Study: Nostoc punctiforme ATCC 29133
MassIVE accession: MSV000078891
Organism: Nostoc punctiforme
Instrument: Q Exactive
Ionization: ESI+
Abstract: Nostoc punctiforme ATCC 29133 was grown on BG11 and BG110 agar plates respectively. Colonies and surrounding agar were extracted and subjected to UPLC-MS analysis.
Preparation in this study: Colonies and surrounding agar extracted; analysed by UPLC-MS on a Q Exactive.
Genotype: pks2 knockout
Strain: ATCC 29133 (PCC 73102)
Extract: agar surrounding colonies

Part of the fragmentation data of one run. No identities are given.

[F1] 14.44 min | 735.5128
strong (>30%): 563.5009 564.5042
medium (5-30%): 57.0706 81.0702 83.0858 95.0858 97.1013 109.1010 120.0806 239.2357 251.2354 325.2709

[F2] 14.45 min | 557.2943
strong (>30%): 107.9667 313.2722 418.1835 418.6840 430.1830 430.6854 516.3550 517.3588
medium (5-30%): 95.0859 239.2363 300.0773 314.2764 337.1574 349.1597 349.6599 419.1872 431.1904 476.2704 476.7738 499.2776 514.3392 557.2922

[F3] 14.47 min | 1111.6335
strong (>30%): 1111.6333
medium (5-30%): 833.4099 834.4133
weak (<5%): 140.9767 288.8276 511.5307 537.8691 628.2733 773.5099 857.4124 858.4125

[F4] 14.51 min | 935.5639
strong (>30%): 935.5677
medium (5-30%): 107.9669 157.1685 621.3658 657.3412 681.3401 717.1539 933.5504
weak (<5%): 284.1880

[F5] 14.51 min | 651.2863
strong (>30%): 184.0727 325.2721
medium (5-30%): 107.9665 120.0804 155.0098 326.2751

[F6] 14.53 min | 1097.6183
strong (>30%): 1097.6191
medium (5-30%): 819.3948 843.3979
weak (<5%): 78.9653 100.0105 212.0430 261.0262 300.1261 622.2377 820.3951 935.5641

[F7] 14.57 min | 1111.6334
strong (>30%): 1111.6350
medium (5-30%): 833.4084 834.4155 857.4103
weak (<5%): 84.9863 116.9208 155.1828 253.2525 271.2523 305.2601 364.4092 459.4528 858.4161

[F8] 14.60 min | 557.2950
strong (>30%): 313.2719 418.1830 418.6846 430.1837 516.3549
medium (5-30%): 107.9666 173.0773 239.2361 263.0589 317.1764 337.1562 349.1564 412.1823 419.1843 430.6842 431.1878 469.0345 476.2704 476.7709 499.2756 514.3393 517.3581

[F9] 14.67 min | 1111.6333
strong (>30%): 1111.6345
medium (5-30%): 833.4130 834.4157
weak (<5%): 200.9731 212.2196 272.8846 344.7848 444.7790 466.5123 621.5554 691.7300 695.8834 780.4795 831.4019 857.4164 858.4135

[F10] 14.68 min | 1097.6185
strong (>30%): 1097.6174
medium (5-30%): 819.3961
weak (<5%): 202.2279 273.9885 297.9247 311.1481 597.1332 668.8699 843.3946

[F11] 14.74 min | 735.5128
strong (>30%): 563.5012 564.5036
medium (5-30%): 57.0705 71.0861 81.0702 83.0858 95.0857 97.1013 107.9669 109.1010 239.2352 251.2359 325.2727
weak (<5%): 123.1167 149.1322

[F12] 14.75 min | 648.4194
strong (>30%): 184.0727
medium (5-30%): 107.9668 507.4022 508.4066

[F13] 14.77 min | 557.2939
strong (>30%): 313.2720 418.1832 418.6851 430.1829 430.6845 516.3544
medium (5-30%): 104.1073 107.9668 239.2345 263.0597 314.2761 337.1579 349.1589 358.1645 419.1888 431.1872 476.2697 476.7727 499.2766 514.3433 517.3577 557.3018

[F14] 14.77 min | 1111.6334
strong (>30%): 1111.6340
medium (5-30%): 833.4078 857.4124
weak (<5%): 249.3033 422.3187 811.1074 834.4258 858.4139 1047.9415 1105.3124

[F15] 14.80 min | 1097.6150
strong (>30%): 1097.6171
medium (5-30%): 819.3942 820.3961
weak (<5%): 92.0472 198.9717 313.2741 331.9111 756.2368 801.4809

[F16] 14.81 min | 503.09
strong (>30%): 419.2384
medium (5-30%): 107.9667 375.1277
weak (<5%): 374.1226

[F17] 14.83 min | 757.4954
strong (>30%): 195.0022
medium (5-30%): 419.2389 563.5009 564.5021

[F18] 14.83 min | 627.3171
strong (>30%): 351.1461 369.1567
medium (5-30%): 295.0842 307.1566 313.0938 333.1350 333.1973 352.1496 370.1600 374.1620
weak (<5%): 339.1497 392.1719

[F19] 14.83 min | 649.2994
strong (>30%): 329.1384 373.1280
medium (5-30%): 184.0726 311.1260 317.0655 330.1421 335.0766 352.1535 355.1494 356.1216 374.1318 391.1386 414.1542 419.2384 649.2928
weak (<5%): 507.4014 575.2282

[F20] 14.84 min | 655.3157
strong (>30%): 304.0640 339.1527 379.1449 419.2379
medium (5-30%): 62.9823 107.9668 209.9291 305.0705 340.1563 361.1332 380.1475 435.2033
weak (<5%): 436.2056 655.3239

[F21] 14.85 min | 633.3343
strong (>30%): 339.1526
medium (5-30%): 62.9823 340.1556 419.2385 420.2406 498.1985
weak (<5%): 235.0482

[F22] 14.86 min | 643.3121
strong (>30%): 333.1657 367.1374 385.1515
medium (5-30%): 115.0863 293.0682 334.1687 339.1518 349.1306 355.1479 367.1768 368.1443 386.1560 390.1561 419.2390 420.2426 435.2044
weak (<5%): 333.1992 355.0792

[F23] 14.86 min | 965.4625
strong (>30%): 395.1085 413.1201 419.2376 420.2416 671.2780
medium (5-30%): 209.9288 294.9062 339.1529 373.1279 414.1226 435.2050 520.1810 521.1879 522.1873 627.2957 653.2718 689.2864 963.5847
weak (<5%): 239.0677 260.0038 357.0548 421.2415

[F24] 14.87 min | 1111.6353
strong (>30%): 1111.6344
medium (5-30%): 419.2346 441.1170 833.4103
weak (<5%): 339.1531 413.1229 420.2301 437.2338 438.2408 460.2527 461.2562 541.1789 649.2927 695.4003 696.4031 713.4030 714.4044 715.4048 774.5269 834.4168 857.4103 858.4159

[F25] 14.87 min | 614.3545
strong (>30%): 416.2299 416.7314
medium (5-30%): 417.2325

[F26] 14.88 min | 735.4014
strong (>30%): 339.1524 419.2383
medium (5-30%): 62.9822 340.1557 420.2418 563.5006

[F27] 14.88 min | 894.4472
strong (>30%): 498.1987
medium (5-30%): 435.2032 499.2017
weak (<5%): 436.2062

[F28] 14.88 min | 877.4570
strong (>30%): 435.2032 481.2085
medium (5-30%): 436.2064 476.2298 482.2126

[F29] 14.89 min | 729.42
strong (>30%): 333.1657 419.2386 435.2034
medium (5-30%): 334.1693 335.1498 405.1932 420.2424 436.2067

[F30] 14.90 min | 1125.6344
strong (>30%): 435.2034
medium (5-30%): 419.2383 436.2068 476.2301 729.3891 730.3867

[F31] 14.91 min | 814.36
strong (>30%): 419.2384
medium (5-30%): 416.2297 416.7305 420.2416

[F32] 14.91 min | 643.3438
strong (>30%): 333.1656
medium (5-30%): 334.1689 367.1408 385.1517

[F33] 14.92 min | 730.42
strong (>30%): 333.1657 419.2388 435.2034
medium (5-30%): 334.1692 335.1485 405.1909 420.2419 436.2070 437.2067
weak (<5%): 476.2292

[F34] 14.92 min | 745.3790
strong (>30%): 745.3868
medium (5-30%): 195.0024 267.1579 333.1628 355.1481 367.1411 385.1512 390.1555 419.2373 435.2008 435.3789 451.1742 603.5355 701.3210
weak (<5%): 75.0443 171.0751 184.0734 249.1479 339.1515 425.1889 450.1642 575.5016

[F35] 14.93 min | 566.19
strong (>30%): 419.2386
medium (5-30%): 107.9668 260.0040 270.0669 313.2719 355.1467 386.1232 404.1333 420.2422 425.1921 425.6927 435.2037 437.1905 437.6933 520.1802 521.1843
weak (<5%): 57.0705 307.0834 365.1703 438.1924

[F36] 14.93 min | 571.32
strong (>30%): 419.2386
medium (5-30%): 57.0705 107.9668 209.9293 295.1145 345.1631 345.6634 373.1954 381.1492 416.2314 420.2400 569.3151
weak (<5%): 339.1537 401.1214 503.0877

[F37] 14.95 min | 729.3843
strong (>30%): 333.1657 419.2385 435.2032
medium (5-30%): 334.1690 335.1467 351.1456 405.1915 420.2420 436.2046 476.2296 729.3838
weak (<5%): 339.1531

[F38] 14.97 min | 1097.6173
strong (>30%): 1097.6184
medium (5-30%): 819.3918 820.3965
weak (<5%): 92.0463 103.9758 105.9252 107.9668 193.1274 232.0444 277.9208 362.8989 379.6534 843.3956

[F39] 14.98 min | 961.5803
strong (>30%): 961.5812
medium (5-30%): 681.3423 683.3594 684.3594
weak (<5%): 82.9248 92.0462 107.9668 148.9258 651.7758 682.3450 702.6321 816.3409 917.3264

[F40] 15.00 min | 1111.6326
strong (>30%): 1111.6340
medium (5-30%): 833.4101
weak (<5%): 90.8663 92.0462 438.3853 640.7283 773.5131 834.4086 857.4078 858.4163

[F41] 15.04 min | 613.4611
strong (>30%): 107.9667 613.4605
medium (5-30%): 104.1069
weak (<5%): 69.0703 115.0865 355.0668 357.0650 358.0749 485.2624 552.3005

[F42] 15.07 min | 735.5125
strong (>30%): 563.5010 564.5042
medium (5-30%): 57.0706 67.0547 69.0703 71.0861 81.0702 83.0856 85.1015 95.0856 97.1011 109.1007 239.2352 251.2360 325.2719
weak (<5%): 107.9667 123.1165 137.1319 419.2375

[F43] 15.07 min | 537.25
strong (>30%): 184.0726 537.2487
medium (5-30%): 104.1071 107.9667 299.0594 453.1858
weak (<5%): 167.0549 185.0759 300.0608 497.3467 498.1969 518.3596

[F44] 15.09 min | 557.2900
strong (>30%): 107.9669 313.2727 418.1834 418.6849 430.1829 430.6854
medium (5-30%): 104.1070 239.2359 263.0593 337.1581 349.1571 417.1733 419.1863 419.2396 431.1873 476.2707 476.7708 499.2777 514.3392 516.3536 517.3558 557.2866

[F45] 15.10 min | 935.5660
strong (>30%): 935.5637
medium (5-30%): 657.3466 933.5442
weak (<5%): 169.1721 226.9492 231.8843 236.2663 307.7485 398.0259 398.7514 417.8883 520.6914 650.6082 655.3217 681.3335 728.3026 852.7682

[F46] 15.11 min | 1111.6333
strong (>30%): 1111.6342
medium (5-30%): 833.4104 834.4071 857.4087
weak (<5%): 513.3787 523.1599 831.3975 858.4172

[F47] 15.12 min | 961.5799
strong (>30%): 961.5811
medium (5-30%): 681.3428 683.3566 702.6364
weak (<5%): 92.0470 107.9670 410.2105 523.0594 682.3413 684.3661 799.5336 955.0426

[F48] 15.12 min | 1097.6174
strong (>30%): 1097.6177
medium (5-30%): 819.3928
weak (<5%): 107.9675 241.8295 569.5197 755.9379 773.5164 820.3990 843.4001 883.8611

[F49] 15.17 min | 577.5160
strong (>30%): 57.0704 69.0704 71.0859 73.0288 81.0702 83.0857 85.1014 95.0857 97.1014 107.9666 109.1012 111.1168 123.1165 325.2722 353.2657 577.5151
medium (5-30%): 67.0547 73.0652 137.1322 265.2520 288.9204 379.3915

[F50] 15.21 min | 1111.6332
strong (>30%): 1111.6345
medium (5-30%): 833.4081
weak (<5%): 92.0396 773.5149 834.4109 857.4164 858.4157 863.0392

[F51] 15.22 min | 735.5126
strong (>30%): 563.5011 564.5040
medium (5-30%): 57.0705 69.0704 71.0859 81.0701 83.0857 85.1014 95.0857 97.1012 109.1009 123.1165 239.2363 251.2355 325.2719
weak (<5%): 107.9665 135.1161 313.2728

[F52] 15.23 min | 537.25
strong (>30%): 184.0726 537.2488
medium (5-30%): 104.1069 107.9668 281.0976 299.0613 348.9879 350.9852 367.1342 453.1747
weak (<5%): 185.0752 285.2419 300.0606 497.3482

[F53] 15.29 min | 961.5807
strong (>30%): 961.5816
medium (5-30%): 681.3389 683.3572 684.3600
weak (<5%): 82.8774 107.9667 115.9754 125.8710 127.1566 145.8882 283.0166 682.3442 702.6318 747.2203 787.3849 799.5269

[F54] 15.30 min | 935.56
strong (>30%): 935.5655
medium (5-30%): 657.3394 933.5459
weak (<5%): 129.0555 138.8197 285.9784 355.1489 369.2048 655.3298 681.3497 682.3502 733.9423

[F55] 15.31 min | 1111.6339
strong (>30%): 1111.6344
medium (5-30%): 833.4104 834.4159 857.4064
weak (<5%): 107.9674 773.5145 858.4164

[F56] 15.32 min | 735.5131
strong (>30%): 563.5010 564.5037
medium (5-30%): 57.0704 69.0703 71.0860 81.0703 83.0857 95.0857 97.1013 109.1012 239.2363 251.2364 325.2716
weak (<5%): 123.1165 313.2719

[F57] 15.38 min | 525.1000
strong (>30%): 184.0726 355.1474
medium (5-30%): 104.1070 107.9669 185.0762 353.3029 356.1508 440.1248
weak (<5%): 105.1104

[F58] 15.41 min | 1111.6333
strong (>30%): 1111.6340
medium (5-30%): 833.4100 834.4117 857.4127
weak (<5%): 92.0397 687.3135 773.5183 774.5128 779.4747 858.4161 1109.6335

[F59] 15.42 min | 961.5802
strong (>30%): 961.5814
medium (5-30%): 681.3420 683.3588
weak (<5%): 344.4033 593.2457 682.3463 684.3605 702.6365 793.4982 799.5272 805.0427

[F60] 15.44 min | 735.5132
strong (>30%): 563.5014 564.5042
medium (5-30%): 57.0705 69.0701 71.0861 81.0702 83.0859 95.0857 97.1013 109.1011 239.2357 251.2353 313.2725 325.2717
weak (<5%): 85.1014 123.1164

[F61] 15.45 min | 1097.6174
strong (>30%): 1097.6184
medium (5-30%): 819.3973
weak (<5%): 92.0389 317.2901 788.2693 820.3969 843.3978 935.5667 936.5583 1087.2391

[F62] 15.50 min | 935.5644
strong (>30%): 935.5635
medium (5-30%): 657.3410 681.3494 933.5538
weak (<5%): 80.9245 97.9701 145.0065 231.8095 419.4749 541.7025 636.4280 655.3290 658.3496 933.9303

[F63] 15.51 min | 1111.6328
strong (>30%): 1111.6342
medium (5-30%): 833.4098 834.4117 857.4103
weak (<5%): 437.1916 773.5084 858.4205 1109.6296
